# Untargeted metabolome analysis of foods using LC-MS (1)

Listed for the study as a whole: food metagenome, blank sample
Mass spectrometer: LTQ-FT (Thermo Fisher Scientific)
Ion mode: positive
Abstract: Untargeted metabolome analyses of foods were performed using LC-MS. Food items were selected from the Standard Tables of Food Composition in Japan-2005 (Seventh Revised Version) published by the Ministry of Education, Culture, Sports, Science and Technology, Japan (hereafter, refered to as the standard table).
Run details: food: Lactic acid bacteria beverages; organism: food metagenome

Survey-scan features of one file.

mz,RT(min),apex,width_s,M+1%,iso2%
1124.094,87.94,5.4e3,11,-,-
333.265,87.99,3.7e3,28,-,-
643.588,87.99,3.3e3,39,-,-
406.299,87.99,3.1e3,111,-,-
423.292,88.10,3.6e3,22,-,-
314.269,88.15,8.5e3,232,-,-
962.237,88.19,7.0e3,28,-,-
1024.622,88.19,6.4e3,38,43,-
748.637,88.19,4.6e3,30,-,-
479.207,88.19,3.2e3,43,-,-
677.024,88.23,5.0e3,25,-,-
677.015,88.28,5.3e3,30,-,-
490.269,88.28,4.7e3,33,-,-
967.410,88.32,5.0e3,13,-,-
847.061,88.37,3.7e3,10,-,-
267.172,88.42,2.1e4,25,-,-
980.593,88.42,1.0e4,46,63,-
560.321,88.42,4.5e3,72,-,-
653.535,88.42,4.1e3,59,-,-
375.256,88.55,4.7e3,195,-,-
639.548,88.55,3.2e3,28,-,-
938.568,88.60,3.8e3,31,-,-
1124.106,88.65,4.2e3,37,-,-
846.060,88.70,3.2e3,14,-,-
360.238,88.70,3.0e3,141,-,-
535.837,88.75,9.4e3,23,-,-
271.226,88.75,4.6e3,47,-,-
936.566,88.80,2.2e4,46,62,-
461.199,88.80,3.4e3,48,-,-
788.461,88.84,4.1e3,12,-,-
267.268,88.84,3.2e3,65,-,-
299.239,88.88,7.1e3,65,-,-
518.461,88.88,3.9e3,101,-,-
750.199,88.93,5.3e3,70,-,-
563.831,88.93,4.6e3,63,-,-
255.232,88.93,4.5e3,31,-,-
613.690,88.93,3.9e3,30,-,-
876.527,88.96,3.7e3,28,-,-
490.272,88.96,3.1e3,45,-,-
967.419,89.01,5.7e3,38,-,-
892.541,89.05,4.6e4,43,52,16
562.071,89.05,5.8e3,12,-,-
476.290,89.05,3.1e3,18,-,-
423.296,89.05,3.0e3,28,-,-
875.520,89.11,5.5e3,47,-,-
460.367,89.16,3.8e3,16,-,-
361.275,89.16,2.9e3,22,-,-
962.241,89.21,6.9e3,129,-,-
744.436,89.21,4.8e3,30,-,-
333.279,89.21,4.2e3,50,-,-
481.133,89.21,3.8e3,62,-,-
347.262,89.27,3.3e3,147,-,-
848.514,89.38,7.8e4,48,51,17
831.488,89.38,1.3e4,40,52,-
377.289,89.38,3.6e3,88,-,-
639.552,89.38,3.1e3,56,-,-
410.238,89.45,3.7e3,48,-,-
967.406,89.50,4.7e3,22,-,-
964.824,89.58,6.9e3,32,-,-
787.462,89.63,1.4e4,46,56,-
614.738,89.63,5.9e3,124,-,-
1124.108,89.63,4.8e3,24,-,-
296.258,89.63,4.2e3,51,-,-
748.638,89.63,3.7e3,35,-,-
561.191,89.69,4.3e3,47,-,-
818.505,89.74,4.9e3,28,-,-
936.570,89.74,4.5e3,57,-,-
459.277,89.80,3.2e3,64,-,-
360.236,89.85,3.4e3,59,-,-
846.070,89.85,3.1e3,62,-,-
332.279,89.92,2.3e4,455,-,-
562.950,89.92,6.9e3,129,-,-
774.481,89.92,4.4e3,33,-,-
760.462,89.98,8.0e4,46,48,13
743.436,89.98,1.5e4,39,53,-
747.086,89.98,4.7e3,21,-,-
346.297,90.04,6.3e3,270,-,-
666.606,90.04,3.6e3,47,-,-
333.265,90.09,7.2e3,65,-,-
673.211,90.09,3.5e3,43,-,-
479.205,90.09,3.1e3,36,-,-
536.267,90.14,6.0e3,18,-,-
522.247,90.19,7.7e3,22,-,-
893.534,90.23,4.1e3,23,-,-
699.409,90.28,1.2e4,46,53,15
454.252,90.28,5.8e3,22,-,-
716.436,90.34,7.3e4,46,41,11
562.070,90.34,6.4e3,135,-,-
967.416,90.34,5.7e3,173,-,-
1127.629,90.34,3.7e3,29,-,-
639.553,90.34,3.2e3,23,-,-
730.455,90.40,5.2e3,21,-,-
1124.108,90.47,5.7e3,57,-,-
747.086,90.52,4.7e3,28,-,-
589.462,90.52,4.1e3,20,-,-
468.262,90.52,3.1e3,77,-,-
322.274,90.58,3.7e4,24,23,-
396.204,90.58,2.1e4,16,-,-
263.237,90.58,1.1e4,24,-,-
650.421,90.58,8.1e3,18,61,-
398.199,90.58,7.5e3,15,-,-
277.179,90.58,7.1e3,23,-,-
299.258,90.58,6.9e3,67,-,-
612.644,90.58,5.6e3,458,-,-
656.394,90.58,4.8e3,28,-,-
607.509,90.58,4.5e3,20,-,-
518.461,90.58,4.3e3,15,-,-
788.475,90.58,3.5e3,37,-,-
315.252,90.58,3.3e3,167,-,-
611.363,90.58,3.2e3,13,-,-
672.410,90.62,5.2e4,44,44,8
655.382,90.62,1.1e4,38,52,-
964.820,90.62,7.2e3,91,-,-
517.715,90.62,6.8e3,316,-,-
614.738,90.67,6.1e3,279,-,-
516.971,90.67,5.4e3,164,-,-
394.201,90.67,5.2e3,18,-,-
677.019,90.67,4.4e3,148,-,-
635.458,90.67,3.9e3,12,-,-
673.221,90.67,3.8e3,87,-,-
686.432,90.67,3.7e3,34,-,-
460.348,90.73,3.9e3,22,-,-
849.524,90.77,6.2e3,18,-,-
390.265,90.81,3.4e3,72,-,-
642.407,90.87,3.0e3,37,-,-
628.384,90.92,3.4e4,40,41,11
612.369,90.92,3.9e3,49,-,-
671.962,90.92,3.1e3,17,-,-
429.206,90.92,2.9e3,123,-,-
642.398,90.98,3.2e3,29,-,-
611.356,91.03,6.3e3,37,-,-
381.244,91.09,3.3e3,57,-,-
843.093,91.20,6.3e3,48,-,-
395.304,91.20,3.0e3,29,-,-
584.358,91.24,1.6e4,45,-,-
962.240,91.29,6.2e3,52,-,-
567.330,91.29,3.2e3,36,-,-
269.247,91.33,4.3e3,20,-,-
585.362,91.38,6.8e3,30,-,-
372.347,91.43,4.8e3,23,-,-
461.195,91.43,4.2e3,210,-,-
655.375,91.43,3.6e3,29,-,-
344.268,91.47,4.6e3,83,-,-
639.555,91.47,4.4e3,43,59,-
655.547,91.47,3.3e3,55,-,-
613.689,91.47,3.0e3,52,-,-
1124.087,91.53,4.2e3,11,-,-
671.544,91.53,4.0e3,48,-,-
610.565,91.53,3.5e3,135,-,-
540.333,91.62,7.0e3,63,-,-
560.322,91.67,4.2e3,53,-,-
343.153,91.67,3.1e3,53,-,-
522.249,91.72,2.0e4,23,34,-
505.223,91.72,6.7e3,20,-,-
563.831,91.72,4.7e3,131,-,-
496.306,91.72,3.7e3,58,-,-
273.242,91.72,3.6e3,40,-,-
536.264,91.77,1.9e4,23,34,-
613.783,91.82,6.1e3,14,-,-
518.462,91.82,4.1e3,95,-,-
476.287,91.86,3.6e3,96,-,-
298.246,91.91,8.5e3,549,-,-
437.373,91.91,4.0e3,11,-,-
518.833,91.91,3.0e3,34,-,-
330.263,91.95,3.2e3,28,-,-
454.252,91.99,6.7e3,40,-,-
959.682,92.05,3.4e3,20,-,-
483.717,92.05,3.0e3,28,-,-
747.083,92.10,5.0e3,68,-,-
700.421,92.10,3.3e3,28,-,-
561.193,92.16,4.4e3,286,-,-
360.238,92.16,3.0e3,83,-,-
892.553,92.20,5.2e3,11,-,-
893.532,92.20,3.1e3,38,-,-
675.750,92.24,3.6e3,26,-,-
584.354,92.28,3.7e3,14,-,-
663.455,92.28,3.0e3,57,-,-
360.310,92.33,3.5e3,71,-,-
563.826,92.38,3.4e3,15,-,-
936.563,92.38,3.2e3,23,-,-
750.203,92.43,5.3e3,72,-,-
612.643,92.43,4.2e3,44,-,-
519.210,92.47,6.1e3,87,-,-
1127.634,92.52,4.5e3,15,-,-
269.211,92.52,3.0e3,55,-,-
463.232,92.58,3.2e3,126,-,-
748.636,92.63,4.6e3,18,-,-
360.148,92.63,4.2e3,20,-,-
516.971,92.68,5.7e3,420,-,-
640.557,92.68,3.4e3,31,-,-
898.609,92.77,3.8e3,37,-,-
673.221,92.82,3.5e3,17,-,-
297.242,92.87,3.5e4,772,-,-
613.791,92.91,6.3e3,20,-,-
854.570,92.91,5.4e3,32,-,-
744.451,93.00,3.6e3,22,-,-
705.484,93.00,3.2e3,25,-,-
644.589,93.00,3.0e3,81,-,-
612.642,93.05,5.3e3,29,-,-
1124.102,93.05,4.7e3,29,-,-
959.674,93.05,3.8e3,49,-,-
273.242,93.15,4.2e3,57,-,-
663.447,93.15,3.4e3,31,-,-
285.149,93.15,3.3e3,18,-,-
463.238,93.20,3.5e3,29,-,-
479.203,93.20,2.9e3,32,-,-
810.556,93.24,8.2e3,35,43,-
562.950,93.24,6.4e3,100,-,-
893.551,93.24,3.6e3,24,-,-
390.267,93.24,3.5e3,20,-,-
613.820,93.30,7.1e3,18,-,-
964.822,93.30,6.7e3,100,-,-
562.070,93.30,5.2e3,32,-,-
677.021,93.30,4.5e3,32,-,-
269.247,93.35,7.0e3,32,-,-
628.389,93.35,4.9e3,148,-,-
962.236,93.44,5.2e3,60,-,-
190.050,93.44,3.3e3,28,-,-
744.454,93.44,3.2e3,17,-,-
672.553,93.49,3.0e3,89,-,-
476.290,93.49,2.9e3,86,-,-
1120.599,93.54,3.8e3,20,-,-
518.459,93.54,2.9e3,64,-,-
279.159,93.58,1.6e4,44,23,-
766.530,93.58,1.0e4,47,54,-
750.200,93.58,5.3e3,83,-,-
584.362,93.58,3.5e3,89,-,-
843.094,93.64,6.1e3,43,-,-
761.463,93.67,4.4e3,25,-,-
681.487,93.73,2.9e3,43,-,-
675.742,93.78,3.2e3,18,-,-
722.504,93.83,1.3e4,49,42,-
717.449,93.87,4.4e3,79,-,-
463.233,93.87,3.8e3,138,-,-
479.207,93.87,3.2e3,98,-,-
372.347,93.92,6.4e3,23,-,-
613.794,93.92,6.0e3,63,-,-
673.219,93.92,3.8e3,83,-,-
392.280,93.97,5.4e3,338,-,-
535.836,93.97,4.2e3,14,-,-
429.207,93.97,2.9e3,75,-,-
761.464,94.01,4.9e3,70,-,-
365.106,94.01,3.8e3,231,-,-
321.166,94.06,6.1e3,34,-,-
654.533,94.12,5.6e3,69,46,-
747.082,94.12,4.5e3,55,-,-
454.254,94.16,6.1e3,17,-,-
964.821,94.16,5.6e3,31,-,-
584.366,94.16,3.5e3,38,-,-
617.437,94.16,3.4e3,29,-,-
678.478,94.21,1.5e4,39,42,-
664.462,94.26,3.3e3,66,-,-
700.428,94.40,3.0e3,28,-,-
595.426,94.49,3.4e3,20,-,-
468.317,94.49,2.9e3,108,-,-
490.268,94.54,3.9e3,209,-,-
461.199,94.54,3.2e3,39,-,-
634.452,94.58,1.4e4,46,38,-
454.249,94.58,6.3e3,65,-,-
892.544,94.58,4.9e3,129,-,-
612.644,94.58,4.6e3,51,-,-
677.017,94.63,4.2e3,45,-,-
1120.605,94.67,4.2e3,65,-,-
839.164,94.67,3.3e3,61,-,-
387.219,94.72,3.3e3,91,-,-
325.113,94.77,3.0e3,30,-,-
590.427,94.83,1.1e4,54,-,-
962.239,94.83,6.2e3,35,-,-
750.203,94.83,5.5e3,34,-,-
610.560,94.83,3.2e3,25,-,-
964.824,94.87,5.2e3,25,-,-
761.471,94.87,5.0e3,151,-,-
686.526,94.87,3.0e3,34,-,-
613.783,94.93,5.8e3,46,-,-
429.205,94.98,3.1e3,59,-,-
893.548,94.98,3.0e3,94,-,-
468.258,95.03,3.2e3,42,-,-
748.639,95.09,4.6e3,57,-,-
298.274,95.09,3.6e3,31,-,-
685.524,95.14,4.1e3,31,-,-
546.400,95.19,7.8e3,49,34,-
640.556,95.19,4.7e3,94,-,-
329.288,95.24,4.6e3,339,-,-
301.274,95.29,5.5e3,31,-,-
892.550,95.29,4.1e3,38,-,-
677.022,95.29,3.9e3,29,-,-
591.426,95.29,3.3e3,14,-,-
1124.097,95.29,3.0e3,14,-,-
667.605,95.33,5.2e3,71,-,-
283.263,95.44,2.1e4,177,-,-
746.561,95.53,3.1e3,28,-,-
775.524,95.53,3.0e3,62,-,-
640.563,95.58,4.0e3,17,-,-
959.670,95.58,3.9e3,61,-,-
518.836,95.58,3.0e3,39,-,-
673.216,95.63,3.8e3,107,-,-
613.799,95.66,7.2e3,33,-,-
1084.661,95.66,6.7e3,10,-,-
517.715,95.66,6.6e3,36,-,-
614.737,95.66,5.9e3,138,-,-
502.373,95.70,4.7e3,53,-,-
612.644,95.75,5.0e3,116,-,-
1128.688,95.75,4.2e3,31,-,-
967.402,95.81,4.6e3,27,-,-
460.355,95.81,3.9e3,24,-,-
458.344,95.81,3.0e3,47,-,-
535.838,95.85,1.6e4,12,-,-
562.950,95.85,6.2e3,191,-,-
519.210,95.85,5.8e3,159,-,-
747.079,95.85,4.5e3,45,-,-
748.636,95.85,4.1e3,28,-,-
560.319,95.90,4.5e3,332,-,-
502.197,95.90,4.0e3,30,-,-
1085.659,95.94,6.5e3,38,-,-
535.838,96.03,7.7e3,11,-,-
284.266,96.03,4.3e3,146,-,-
423.297,96.03,2.9e3,39,-,-
672.550,96.08,4.9e3,77,-,-
468.263,96.12,3.5e3,58,-,-
677.019,96.17,4.2e3,94,-,-
680.475,96.17,4.1e3,19,-,-
700.423,96.17,3.4e3,73,-,-
1040.630,96.22,2.2e4,39,61,-
628.385,96.22,3.6e3,35,-,-
570.460,96.26,3.0e3,20,-,-
359.261,96.32,2.8e4,1216,-,-
980.584,96.37,4.9e3,22,-,-
301.215,96.37,2.9e3,22,-,-
454.281,96.41,8.3e3,588,-,-
444.299,96.41,6.3e3,634,-,-
561.194,96.41,4.0e3,28,-,-
655.540,96.41,3.6e3,116,-,-
360.260,96.45,5.8e3,128,-,-
667.511,96.45,4.2e3,69,-,-
460.345,96.45,3.2e3,22,-,-
702.539,96.45,3.2e3,69,-,-
999.597,96.49,3.3e3,24,-,-
996.606,96.54,5.1e4,42,63,-
671.546,96.54,9.5e3,89,-,-
399.253,96.54,4.1e3,83,-,-
920.657,96.54,3.2e3,18,-,-
955.581,96.58,4.0e3,55,-,-
967.599,96.58,4.0e3,28,-,-
1010.619,96.58,3.9e3,35,-,-
936.554,96.63,7.6e3,26,-,-
717.447,96.63,4.0e3,119,-,-
962.240,96.66,5.5e3,139,-,-
278.248,96.66,5.5e3,19,-,-
490.268,96.66,4.3e3,88,-,-
295.226,96.66,3.3e3,107,-,-
403.269,96.71,3.1e3,31,-,-
952.578,96.76,8.2e4,41,61,21
345.282,96.76,1.4e4,485,-,-
935.550,96.76,1.0e4,41,73,28
966.592,96.76,5.1e3,49,-,-
843.093,96.82,6.1e3,86,-,-
658.511,96.82,4.4e3,109,-,-
664.455,96.82,4.4e3,105,-,-
973.505,96.82,3.5e3,20,-,-
403.232,96.87,2.3e4,25,-,-
434.276,96.87,3.9e3,28,-,-
460.328,96.87,3.5e3,22,-,-
479.206,96.87,3.2e3,82,-,-
487.302,96.92,4.8e3,25,-,-
747.086,96.92,4.3e3,112,-,-
891.525,96.96,1.3e4,43,84,-
299.258,96.96,6.4e3,86,-,-
913.505,96.96,3.4e3,33,-,-
481.135,96.96,3.3e3,22,-,-
908.552,97.01,8.5e4,38,60,19
328.274,97.01,2.3e4,131,-,-
922.570,97.01,8.2e3,45,49,-
929.483,97.01,3.6e3,33,-,-
653.528,97.06,1.4e4,140,-,-
717.443,97.06,3.4e3,39,-,-
965.828,97.12,3.3e3,34,-,-
386.308,97.12,3.0e3,127,-,-
847.499,97.24,1.3e4,41,-,-
878.543,97.24,7.8e3,37,60,-
654.531,97.24,7.4e3,129,-,-
849.517,97.24,5.0e3,70,52,-
864.526,97.31,8.3e4,42,55,17
885.452,97.31,3.7e3,37,-,-
612.643,97.37,4.2e3,103,-,-
675.746,97.37,3.5e3,102,-,-
867.536,97.37,3.4e3,36,-,-
770.491,97.45,4.8e3,26,-,-
323.240,97.45,3.5e3,122,-,-
841.432,97.51,3.8e3,43,-,-
820.500,97.56,8.0e4,42,54,16
803.474,97.56,1.3e4,39,-,-
761.465,97.56,4.3e3,124,-,-
834.523,97.62,8.4e3,44,-,-
506.254,97.69,7.0e4,23,35,6
489.227,97.69,5.6e4,23,36,-
573.296,97.69,4.6e4,27,41,10
559.280,97.69,2.8e4,23,-,-
534.286,97.69,1.4e4,27,35,-
959.680,97.69,3.9e3,95,-,-
686.529,97.69,3.8e3,75,-,-
